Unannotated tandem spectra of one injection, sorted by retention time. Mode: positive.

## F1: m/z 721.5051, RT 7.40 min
117.0904 26
175.1314 29
244.0863 25
255.1313 21
284.7970 26
285.2266 18
291.1083 28
305.1387 18
337.0892 24
351.2052 18
387.2573 19
396.3704 24
397.2376 15
412.9367 16
421.7695 19
438.3035 21
504.3003 18
511.1985 25
519.2740 47
519.3298 17
520.2317 15
520.2679 16
521.2660 19
535.8078 29
552.7255 16
568.2794 20
577.2040 16
594.0507 16
621.2008 23
621.3940 22
644.8974 17
650.2697 29
687.7022 24
714.1419 19
717.5565 18
721.4978 100

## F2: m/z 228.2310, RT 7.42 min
95.0852 29
123.0717 23
136.9382 24
139.0726 16
142.0208 7
186.9729 14
187.1697 20
199.1702 14
209.1534 16
210.1839 18
228.2288 100

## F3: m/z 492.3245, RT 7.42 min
172.0957 20
249.2126 22
251.0474 90
252.0441 22
253.7330 10
277.0937 14
298.1544 15
298.2711 14
306.9785 13
307.1052 58
307.1419 20
308.1117 17
309.1732 25
324.2070 15
325.1168 17
327.1739 24
349.6573 12
363.1695 72
364.1710 35
365.1703 17
374.2210 19
381.1672 17
381.2215 15
382.2274 20
419.2322 53
420.2271 59
446.3936 11
448.8119 15
455.1342 17
475.3016 100
475.9395 14
476.3054 50
477.2981 23
479.3239 19
483.1265 17
490.2484 16

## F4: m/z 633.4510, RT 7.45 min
149.0539 16
243.0405 12
250.9766 14
255.1660 16
301.9348 11
307.1071 10
321.3245 12
338.8211 9
414.0479 12
421.0468 10
427.3560 14
453.2103 10
464.0447 9
471.3271 9
501.1843 8
503.1220 14
505.0099 13
508.7873 7
519.2715 8
520.3491 11
552.1876 12
560.2656 9
567.2775 12
571.2446 15
577.2610 13
589.1908 16
590.8519 9
592.2007 18
600.3314 12
605.5250 12
607.2628 10
609.2140 11
616.4479 8
630.4948 13
631.6084 10
633.4423 100

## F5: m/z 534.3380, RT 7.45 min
97.0921 22
166.0909 21
178.9639 10
203.0716 21
251.0403 23
252.0509 10
252.2719 21
263.9506 24
264.2672 15
276.8783 13
299.0266 16
306.0142 19
307.1058 19
326.0454 13
335.7325 18
337.0971 17
340.7815 12
349.1961 21
351.2496 18
363.1797 34
364.1713 15
377.1450 18
380.9261 14
419.2010 13
419.2424 39
425.0660 19
475.2843 22
476.2947 28
493.7224 18
495.1191 14
497.2787 100
497.8166 12
501.2332 12
507.2460 23
513.3487 11
520.4942 14

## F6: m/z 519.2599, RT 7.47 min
119.0713 18
205.0169 14
233.0792 17
234.0240 14
241.1386 18
251.0506 43
253.0495 14
264.2678 26
267.1579 14
288.1920 19
307.1174 15
308.1069 18
336.2612 33
345.1665 14
363.1628 15
382.1885 20
397.7806 28
415.1291 18
418.4244 17
419.2393 27
420.9411 22
459.2784 16
461.1677 14
473.1722 19
475.2962 24
476.2777 14
476.3159 18
476.3949 36
477.3065 19
478.3233 16
483.2007 16
483.3274 14
507.5062 24
516.3397 14
517.2119 18
519.2600 100

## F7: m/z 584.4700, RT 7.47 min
99.0826 34
125.1045 49
133.0855 29
185.1084 39
218.0607 33
252.0733 38
255.0805 39
265.2799 36
311.3020 27
353.2871 29
357.1987 26
360.7806 33
365.1321 30
383.9861 43
389.7454 31
421.0921 23
429.3271 36
440.3368 29
441.3051 37
465.0520 30
468.1007 27
488.3180 42
496.1508 45
515.3464 26
516.1094 29
517.0491 26
519.2711 27
523.4104 40
533.7438 47
545.4402 22
568.4434 41
573.9184 36
581.3189 28
582.1484 24
582.3978 31
584.4691 100

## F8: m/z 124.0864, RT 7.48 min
91.0240 29
111.1848 23
124.0861 100

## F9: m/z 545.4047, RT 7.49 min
82.9557 13
217.7531 4
233.0706 6
237.9854 10
258.8348 6
261.1362 13
273.1835 11
305.1324 10
337.1009 9
337.1410 11
351.1352 8
377.8800 9
379.2763 9
402.2064 1
407.3416 10
410.3281 11
430.0698 8
432.4063 4
443.1077 3
451.0349 11
451.7275 13
470.0865 6
479.7209 9
495.1738 16
495.3507 4
503.7926 12
507.4894 11
526.7550 11
528.2434 7
542.5019 16
543.3727 7
543.4376 5
545.4056 100

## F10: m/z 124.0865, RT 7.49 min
81.3001 2
124.0865 100

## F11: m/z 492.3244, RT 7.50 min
117.0928 47
133.0835 47
218.1434 22
224.0818 35
251.0557 80
256.9832 33
269.0658 36
281.0460 41
283.1494 12
283.1729 41
307.1087 83
312.1169 33
330.8885 10
335.0055 21
345.9617 44
349.1786 48
356.8990 25
363.1756 100
364.1800 29
383.3522 32
396.9572 29
402.1466 39
408.0842 36
419.2226 32
419.2513 35
420.2490 15
424.3217 27
425.8136 36
448.0718 44
469.2550 34
474.8395 43
475.2902 34
475.3551 26
476.3020 36
479.4010 58

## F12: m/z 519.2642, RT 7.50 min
95.0098 70
227.2292 41
245.0163 54
251.0479 52
264.9373 34
291.2107 27
337.1082 60
356.7450 42
360.1699 45
363.1792 13
364.1914 51
379.8301 35
381.1291 42
382.0455 62
382.0766 37
403.9505 42
417.0844 33
419.2245 51
420.2327 26
423.2618 66
431.2166 40
453.1652 26
475.3118 86
476.2917 34
476.9731 31
477.1381 33
477.3205 37
491.3988 33
499.3895 40
516.2730 39
517.2265 26
517.3495 100

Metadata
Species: Homo sapiens
Instrument: maXis
Preparation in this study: Moist swabs (50% ethanol) extracted in ethanol-water 1:1; reverse phase C18 LC, positive electrospray on a maXis Impact HD QTOF; amitriptyline as internal standard.
This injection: material: skin swab, pinky finger; extract: ethanol-water (1:1); method: C18 reverse phase, ESI positive, maXis Impact HD
Title: Forensic study, swabs of hands and objects, 80 volunteers.
Tags: Forensic, Objects, Human habitat, Hands, Skin, Swab
